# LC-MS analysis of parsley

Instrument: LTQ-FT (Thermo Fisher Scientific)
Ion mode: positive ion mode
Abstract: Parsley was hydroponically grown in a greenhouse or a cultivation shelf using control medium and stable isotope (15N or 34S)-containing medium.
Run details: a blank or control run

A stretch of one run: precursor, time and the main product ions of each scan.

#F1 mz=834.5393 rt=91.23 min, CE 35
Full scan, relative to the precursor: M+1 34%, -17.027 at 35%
817.1937 (rel. 100)
591.2009 (rel. 36)
573.5440 (rel. 33)
313.2917 (rel. 26)
799.4778 (rel. 21)
539.3620 (rel. 18)
561.3676 (rel. 18)
335.3263 (rel. 12)
572.8479 (rel. 11)
816.5712 (rel. 10)
535.1331 (rel. 9)
685.5786 (rel. 7)
517.5104 (rel. 6)
646.4448 (rel. 6)
563.2789 (rel. 5)
717.5181 (rel. 5)
455.0037 (rel. 5)
465.2103 (rel. 5)
788.3749 (rel. 5)
728.9127 (rel. 5)
746.7955 (rel. 4)
487.1119 (rel. 4)

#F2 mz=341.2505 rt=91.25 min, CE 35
323.2203 (rel. 100)
247.2896 (rel. 6)
134.9779 (rel. 5)
183.0078 (rel. 4)

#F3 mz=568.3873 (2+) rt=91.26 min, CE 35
496.6719 (rel. 100)
550.3529 (rel. 38)
696.5770 (rel. 24)
551.2724 (rel. 23)
370.9651 (rel. 22)
992.5651 (rel. 19)
497.4584 (rel. 17)
378.5674 (rel. 17)
374.5854 (rel. 16)
273.6740 (rel. 15)
296.0054 (rel. 14)
283.3767 (rel. 14)
427.7642 (rel. 12)
533.1641 (rel. 12)
352.9749 (rel. 12)
532.0247 (rel. 10)
854.6765 (rel. 10)
509.0382 (rel. 9)
559.8754 (rel. 9)
177.0014 (rel. 9)
291.4276 (rel. 9)
242.8597 (rel. 8)

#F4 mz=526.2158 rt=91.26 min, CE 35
353.3469 (rel. 100)
509.3638 (rel. 85)
438.1525 (rel. 40)
393.2254 (rel. 38)
382.3644 (rel. 38)
490.3400 (rel. 35)
508.2797 (rel. 31)
454.0119 (rel. 31)
467.5207 (rel. 30)
507.4655 (rel. 29)
373.1088 (rel. 27)
466.3482 (rel. 25)
448.7530 (rel. 24)
494.2468 (rel. 22)
164.1539 (rel. 18)
368.3948 (rel. 18)
263.9145 (rel. 18)
449.4234 (rel. 18)
339.1371 (rel. 18)
397.3594 (rel. 17)
308.9333 (rel. 16)
351.3781 (rel. 16)

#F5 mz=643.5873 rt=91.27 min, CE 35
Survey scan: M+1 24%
609.1202 (rel. 100)
627.2010 (rel. 51)
626.4448 (rel. 47)
582.6314 (rel. 40)
599.3655 (rel. 25)
264.8796 (rel. 23)
587.5495 (rel. 21)
590.9061 (rel. 16)
339.2609 (rel. 16)
267.0310 (rel. 16)
588.8784 (rel. 14)
379.1586 (rel. 12)
598.4218 (rel. 11)
551.1429 (rel. 11)
450.3264 (rel. 11)
591.5515 (rel. 10)
434.4467 (rel. 10)
234.9837 (rel. 10)
414.2007 (rel. 10)
563.3777 (rel. 10)
605.4427 (rel. 10)
496.0503 (rel. 10)

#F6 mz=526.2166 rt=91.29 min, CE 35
509.3437 (rel. 100)
508.3770 (rel. 95)
193.0971 (rel. 46)
352.8064 (rel. 42)
507.4711 (rel. 36)
452.1397 (rel. 35)
480.2495 (rel. 33)
398.3329 (rel. 28)
466.3262 (rel. 25)
490.4701 (rel. 24)
438.2498 (rel. 23)
340.2660 (rel. 18)
267.2718 (rel. 17)
468.3218 (rel. 17)
279.2412 (rel. 16)
453.2543 (rel. 15)
179.1155 (rel. 14)
463.1002 (rel. 13)
235.2603 (rel. 13)
362.2463 (rel. 12)
379.4666 (rel. 12)
220.9826 (rel. 12)

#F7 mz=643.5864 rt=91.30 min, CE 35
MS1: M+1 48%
626.4559 (rel. 100)
627.3834 (rel. 38)
557.6159 (rel. 25)
609.5512 (rel. 21)
525.2861 (rel. 19)
599.7274 (rel. 16)
514.3327 (rel. 16)
509.8560 (rel. 15)
608.6505 (rel. 15)
568.2955 (rel. 14)
549.2476 (rel. 14)
456.1931 (rel. 13)
367.3498 (rel. 12)
225.2191 (rel. 11)
503.8210 (rel. 11)
534.2158 (rel. 10)
333.3576 (rel. 9)
457.9799 (rel. 9)
583.4693 (rel. 8)
399.3828 (rel. 8)
605.8196 (rel. 8)
593.4512 (rel. 7)

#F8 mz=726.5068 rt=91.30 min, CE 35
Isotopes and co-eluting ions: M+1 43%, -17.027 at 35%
708.9780 (rel. 100)
597.6398 (rel. 75)
652.3503 (rel. 34)
596.8248 (rel. 34)
708.0596 (rel. 31)
647.2899 (rel. 27)
397.2050 (rel. 25)
695.3773 (rel. 22)
691.2933 (rel. 21)
386.3494 (rel. 18)
536.5097 (rel. 18)
494.4885 (rel. 18)
709.5859 (rel. 17)
607.3759 (rel. 15)
225.1308 (rel. 14)
696.0641 (rel. 13)
293.2152 (rel. 13)
550.3729 (rel. 13)
477.5128 (rel. 13)
449.3596 (rel. 12)
690.3165 (rel. 12)
436.3755 (rel. 12)

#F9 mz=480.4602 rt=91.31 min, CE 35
462.1210 (rel. 100)
463.2177 (rel. 50)
368.3418 (rel. 20)
433.2882 (rel. 15)
353.2594 (rel. 11)
408.3849 (rel. 11)
434.3395 (rel. 9)
359.2657 (rel. 8)
444.2986 (rel. 8)
255.1459 (rel. 7)
277.2823 (rel. 7)
423.4887 (rel. 7)
413.4025 (rel. 7)
237.1123 (rel. 6)
198.2304 (rel. 6)
410.1727 (rel. 6)
313.1153 (rel. 6)
225.8477 (rel. 6)
335.2793 (rel. 6)
325.2527 (rel. 6)
350.1376 (rel. 6)
424.4591 (rel. 5)

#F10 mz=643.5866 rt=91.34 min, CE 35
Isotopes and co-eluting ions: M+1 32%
626.4216 (rel. 100)
609.0065 (rel. 68)
627.2564 (rel. 37)
391.0856 (rel. 28)
491.3379 (rel. 27)
500.2690 (rel. 26)
494.4576 (rel. 22)
399.1080 (rel. 22)
297.1626 (rel. 21)
335.4006 (rel. 19)
303.2067 (rel. 19)
426.4337 (rel. 17)
522.0192 (rel. 17)
569.5715 (rel. 16)
591.2935 (rel. 16)
321.1397 (rel. 15)
371.1763 (rel. 15)
319.9558 (rel. 15)
543.8701 (rel. 14)
382.8724 (rel. 13)
367.2979 (rel. 13)
595.0213 (rel. 12)

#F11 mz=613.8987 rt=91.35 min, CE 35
596.1690 (rel. 100)
595.2334 (rel. 81)
553.4259 (rel. 55)
500.2004 (rel. 43)
379.3159 (rel. 38)
255.2390 (rel. 31)
443.4740 (rel. 31)
583.4494 (rel. 29)
525.4019 (rel. 28)
249.1499 (rel. 28)
509.3434 (rel. 26)
569.3915 (rel. 25)
353.2824 (rel. 25)
496.6579 (rel. 24)
312.6703 (rel. 24)
421.1114 (rel. 23)
427.0322 (rel. 22)
517.9742 (rel. 21)
386.3428 (rel. 21)
539.3826 (rel. 21)
365.3674 (rel. 20)
444.9111 (rel. 20)

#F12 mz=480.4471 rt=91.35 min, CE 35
462.1654 (rel. 100)
463.2088 (rel. 55)
408.6822 (rel. 38)
423.4565 (rel. 33)
422.3334 (rel. 28)
419.3753 (rel. 24)
378.3079 (rel. 24)
445.1520 (rel. 23)
347.7581 (rel. 19)
435.1798 (rel. 18)
434.4013 (rel. 17)
438.2626 (rel. 16)
266.1771 (rel. 15)
437.0979 (rel. 14)
413.0084 (rel. 14)
444.5116 (rel. 14)
329.0846 (rel. 13)
192.9107 (rel. 10)
248.2003 (rel. 10)
251.7972 (rel. 9)
308.2262 (rel. 9)
393.4608 (rel. 8)

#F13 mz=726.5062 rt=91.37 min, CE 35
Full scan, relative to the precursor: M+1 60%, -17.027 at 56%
708.8434 (rel. 100)
695.2269 (rel. 93)
597.4116 (rel. 76)
680.3127 (rel. 57)
709.7065 (rel. 50)
708.1708 (rel. 41)
471.4929 (rel. 29)
286.3515 (rel. 27)
672.9084 (rel. 25)
461.3398 (rel. 25)
465.5139 (rel. 24)
594.0368 (rel. 23)
610.8762 (rel. 22)
344.7221 (rel. 20)
685.8027 (rel. 18)
577.8472 (rel. 17)
424.1351 (rel. 16)
552.5017 (rel. 15)
511.1246 (rel. 15)
337.1326 (rel. 15)
586.2331 (rel. 15)
692.5715 (rel. 14)

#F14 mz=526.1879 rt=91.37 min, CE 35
508.3285 (rel. 100)
507.2870 (rel. 86)
509.0673 (rel. 63)
436.9434 (rel. 60)
377.1130 (rel. 54)
480.4334 (rel. 54)
393.2099 (rel. 50)
447.3189 (rel. 48)
454.8286 (rel. 47)
509.7331 (rel. 47)
453.7993 (rel. 45)
413.2716 (rel. 40)
338.1597 (rel. 40)
449.1539 (rel. 39)
423.4550 (rel. 38)
503.0225 (rel. 38)
477.2729 (rel. 37)
462.8952 (rel. 35)
451.0625 (rel. 35)
410.1573 (rel. 32)
295.1597 (rel. 30)
297.0876 (rel. 29)

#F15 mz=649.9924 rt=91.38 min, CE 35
631.4454 (rel. 100)
589.4567 (rel. 43)
575.6551 (rel. 24)
593.4296 (rel. 20)
562.4853 (rel. 20)
592.6780 (rel. 19)
237.2655 (rel. 17)
517.0205 (rel. 13)
420.0810 (rel. 12)
561.8201 (rel. 12)
407.3439 (rel. 12)
419.4413 (rel. 11)
515.1077 (rel. 11)
376.1118 (rel. 10)
604.4457 (rel. 10)
335.2449 (rel. 10)
590.5524 (rel. 9)
452.1307 (rel. 9)
399.3253 (rel. 9)
613.7166 (rel. 9)
576.6432 (rel. 9)
591.5124 (rel. 9)

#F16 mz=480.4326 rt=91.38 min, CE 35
423.2336 (rel. 100)
422.3031 (rel. 74)
462.3825 (rel. 74)
463.1174 (rel. 51)
420.3099 (rel. 30)
392.2954 (rel. 27)
445.3634 (rel. 27)
337.1337 (rel. 27)
399.0086 (rel. 26)
418.8094 (rel. 24)
408.9185 (rel. 23)
465.3004 (rel. 21)
394.0674 (rel. 21)
348.0751 (rel. 20)
424.1953 (rel. 18)
330.1600 (rel. 18)
305.1075 (rel. 17)
470.7055 (rel. 17)
334.2364 (rel. 17)
338.3602 (rel. 17)
278.1183 (rel. 16)
254.9716 (rel. 16)

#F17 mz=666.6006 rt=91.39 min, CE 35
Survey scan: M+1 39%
649.4372 (rel. 100)
465.7190 (rel. 32)
607.4987 (rel. 27)
421.4504 (rel. 26)
411.3795 (rel. 23)
563.2652 (rel. 20)
351.1029 (rel. 20)
614.5464 (rel. 18)
631.7692 (rel. 16)
369.4394 (rel. 15)
605.3810 (rel. 15)
307.1749 (rel. 14)
419.3331 (rel. 14)
579.4106 (rel. 12)
281.0618 (rel. 12)
479.4302 (rel. 12)
337.2900 (rel. 12)
615.2093 (rel. 11)
591.5944 (rel. 10)
557.1570 (rel. 10)
535.4959 (rel. 10)
375.1556 (rel. 10)

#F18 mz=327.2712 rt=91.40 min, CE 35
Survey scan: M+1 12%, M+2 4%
311.2654 (rel. 100)
252.9960 (rel. 25)
255.0895 (rel. 11)
157.0599 (rel. 7)
174.8461 (rel. 6)
250.9750 (rel. 6)
143.1051 (rel. 5)
297.3507 (rel. 5)
249.1828 (rel. 5)

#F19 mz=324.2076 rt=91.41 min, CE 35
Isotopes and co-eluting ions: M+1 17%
268.1683 (rel. 100)

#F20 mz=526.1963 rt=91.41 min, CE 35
508.2562 (rel. 100)
509.0054 (rel. 61)
507.3600 (rel. 54)
465.9769 (rel. 51)
516.5840 (rel. 48)
509.6161 (rel. 41)
453.1781 (rel. 39)
480.2680 (rel. 37)
368.3685 (rel. 36)
491.3109 (rel. 27)
467.6563 (rel. 26)
494.0258 (rel. 23)
431.4131 (rel. 21)
437.6573 (rel. 20)
412.1865 (rel. 20)
236.1114 (rel. 19)
490.5944 (rel. 19)
347.2663 (rel. 18)
324.0441 (rel. 18)
382.3218 (rel. 17)
452.3807 (rel. 16)
517.3538 (rel. 16)

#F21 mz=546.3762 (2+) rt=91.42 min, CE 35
474.6995 (rel. 100)
529.2671 (rel. 14)
528.4743 (rel. 12)
430.6094 (rel. 11)
475.4282 (rel. 11)
948.5573 (rel. 10)
652.5058 (rel. 9)
510.9636 (rel. 9)
608.4208 (rel. 7)
493.5035 (rel. 7)
810.5995 (rel. 6)
295.9622 (rel. 6)
251.6411 (rel. 6)
339.4956 (rel. 6)
500.5279 (rel. 6)
374.4913 (rel. 5)
243.2252 (rel. 5)
486.3858 (rel. 5)
489.5184 (rel. 5)
221.2098 (rel. 4)
452.7029 (rel. 4)
476.2527 (rel. 4)

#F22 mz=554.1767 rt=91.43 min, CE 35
535.3375 (rel. 100)
321.2377 (rel. 53)
479.3665 (rel. 50)
536.3386 (rel. 44)
423.3697 (rel. 42)
537.2029 (rel. 40)
439.4322 (rel. 35)
481.5154 (rel. 30)
508.2838 (rel. 30)
335.1272 (rel. 29)
395.2930 (rel. 28)
421.2682 (rel. 28)
477.3838 (rel. 26)
381.1271 (rel. 25)
465.4584 (rel. 24)
435.4922 (rel. 24)
251.0545 (rel. 23)
495.4091 (rel. 23)
339.2546 (rel. 21)
420.0412 (rel. 21)
412.3107 (rel. 21)
309.0374 (rel. 19)

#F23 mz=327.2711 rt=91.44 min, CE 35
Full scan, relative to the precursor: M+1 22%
311.1221 (rel. 100)
252.9319 (rel. 17)
255.2620 (rel. 13)
251.1462 (rel. 8)
283.0413 (rel. 7)
183.0339 (rel. 6)
293.1897 (rel. 4)

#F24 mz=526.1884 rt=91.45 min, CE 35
508.3892 (rel. 100)
509.3420 (rel. 47)
466.3331 (rel. 45)
516.7858 (rel. 39)
253.0509 (rel. 34)
507.3101 (rel. 34)
411.2024 (rel. 34)
389.6865 (rel. 30)
495.4080 (rel. 29)
489.7930 (rel. 26)
439.3710 (rel. 26)
477.2668 (rel. 25)
327.8602 (rel. 23)
235.2791 (rel. 21)
338.2366 (rel. 21)
323.9501 (rel. 17)
367.2622 (rel. 17)
454.4162 (rel. 16)
453.7753 (rel. 16)
337.2542 (rel. 15)
422.9706 (rel. 15)
398.2842 (rel. 14)

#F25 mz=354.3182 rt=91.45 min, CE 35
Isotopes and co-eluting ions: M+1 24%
313.2251 (rel. 100)
336.2541 (rel. 67)
331.2078 (rel. 25)
295.0983 (rel. 7)

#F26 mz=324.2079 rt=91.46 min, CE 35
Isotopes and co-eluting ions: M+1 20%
268.1364 (rel. 100)

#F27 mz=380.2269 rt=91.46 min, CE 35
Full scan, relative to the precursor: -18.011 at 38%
362.3115 (rel. 100)
333.9394 (rel. 33)
320.2436 (rel. 32)
363.2323 (rel. 31)
322.2972 (rel. 22)
318.1677 (rel. 19)
292.2854 (rel. 18)
371.3770 (rel. 13)
177.2032 (rel. 10)
291.2381 (rel. 9)
296.3554 (rel. 9)
305.0359 (rel. 9)
192.1956 (rel. 9)
262.0305 (rel. 9)
197.9278 (rel. 8)
180.0665 (rel. 7)
125.0151 (rel. 7)
321.3590 (rel. 6)
155.1340 (rel. 6)
187.0241 (rel. 5)
243.2608 (rel. 5)
302.1824 (rel. 5)

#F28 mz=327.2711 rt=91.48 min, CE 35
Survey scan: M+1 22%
311.2023 (rel. 100)
253.0090 (rel. 15)
250.8054 (rel. 14)
255.1762 (rel. 11)
283.2291 (rel. 7)
249.2369 (rel. 6)
229.2240 (rel. 5)
293.2976 (rel. 5)
182.8756 (rel. 5)
297.1692 (rel. 4)
137.1322 (rel. 4)
175.0812 (rel. 4)

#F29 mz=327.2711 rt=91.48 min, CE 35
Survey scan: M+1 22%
310.1600 (rel. 100)
282.2197 (rel. 7)
250.2453 (rel. 6)
297.2801 (rel. 5)
228.1718 (rel. 5)
143.1325 (rel. 5)
292.2660 (rel. 4)
214.0567 (rel. 4)

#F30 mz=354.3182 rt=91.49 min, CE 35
313.2884 (rel. 100)
336.2943 (rel. 56)
330.9581 (rel. 39)
295.2918 (rel. 5)
